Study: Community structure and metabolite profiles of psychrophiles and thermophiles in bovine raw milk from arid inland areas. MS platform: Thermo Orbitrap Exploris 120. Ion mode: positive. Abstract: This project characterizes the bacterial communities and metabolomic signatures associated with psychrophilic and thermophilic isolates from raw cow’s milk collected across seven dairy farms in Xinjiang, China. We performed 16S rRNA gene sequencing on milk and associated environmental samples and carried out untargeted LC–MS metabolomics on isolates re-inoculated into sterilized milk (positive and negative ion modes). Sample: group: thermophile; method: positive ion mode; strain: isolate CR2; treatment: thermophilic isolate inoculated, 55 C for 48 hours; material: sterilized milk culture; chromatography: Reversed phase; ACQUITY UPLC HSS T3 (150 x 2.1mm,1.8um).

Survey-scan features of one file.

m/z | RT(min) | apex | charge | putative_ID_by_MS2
634.4528 | 6.96 | 6.1e5 | - |
632.4376 | 6.99 | 1.6e6 | 1 | C33H62NO10+
111.0203 | 7.00 | 2.7e6 | - |
637.3930 | 7.00 | 5.3e6 | 1 |
546.4005 | 7.00 | 7.3e5 | 1 |
507.3295 | 7.00 | 6.8e5 | 1 |
324.2901 | 7.01 | 1.1e6 | 1 |
463.3038 | 7.01 | 7.5e5 | 1 |
448.2911 | 7.02 | 3.9e6 | 1 |
419.2775 | 7.02 | 6.6e5 | - |
425.2152 | 7.02 | 1.9e8 | 1 |
403.2332 | 7.02 | 4.9e7 | 1 |
329.1600 | 7.02 | 1.0e7 | 1 |
827.4407 | 7.02 | 8.8e6 | 1 |
361.2227 | 7.02 | 2.6e6 | 1 | Tributyl citrate, C18H32O7 [M+H]+
456.1687 | 7.02 | 2.0e6 | 1 |
273.0973 | 7.02 | 1.4e6 | 1 | C12H17O7+
249.5933 | 7.02 | 1.2e6 | 2 |
217.0345 | 7.02 | 9.0e5 | - |
503.1580 | 7.02 | 8.2e5 | - |
493.2024 | 7.02 | 7.5e5 | 1 |
430.1931 | 7.02 | 7.5e5 | 2 |
259.1543 | 7.02 | 6.5e5 | - |
110.0201 | 7.04 | 1.0e7 | - |
312.3266 | 7.04 | 1.3e7 | 1 |
336.3267 | 7.05 | 1.3e7 | 1 | C22H41NO [M+H]+
319.2999 | 7.05 | 7.1e5 | - |
203.1797 | 7.06 | 6.1e5 | - |
507.2722 | 7.07 | 1.7e7 | 1 |
485.2904 | 7.07 | 1.3e7 | 1 | C29H41O6+
502.3171 | 7.07 | 1.2e7 | 1 |
530.3484 | 7.07 | 8.3e6 | 1 |
528.3327 | 7.07 | 2.2e6 | 1 | C31H46NO6+
526.3961 | 7.07 | 6.9e5 | - |
399.2723 | 7.07 | 6.4e5 | - |
110.0201 | 7.08 | 9.7e6 | - |
487.3244 | 7.09 | 9.5e5 | - |
443.2989 | 7.09 | 7.7e5 | - |
895.5395 | 7.09 | 6.1e5 | - |
438.3433 | 7.09 | 6.1e5 | - |
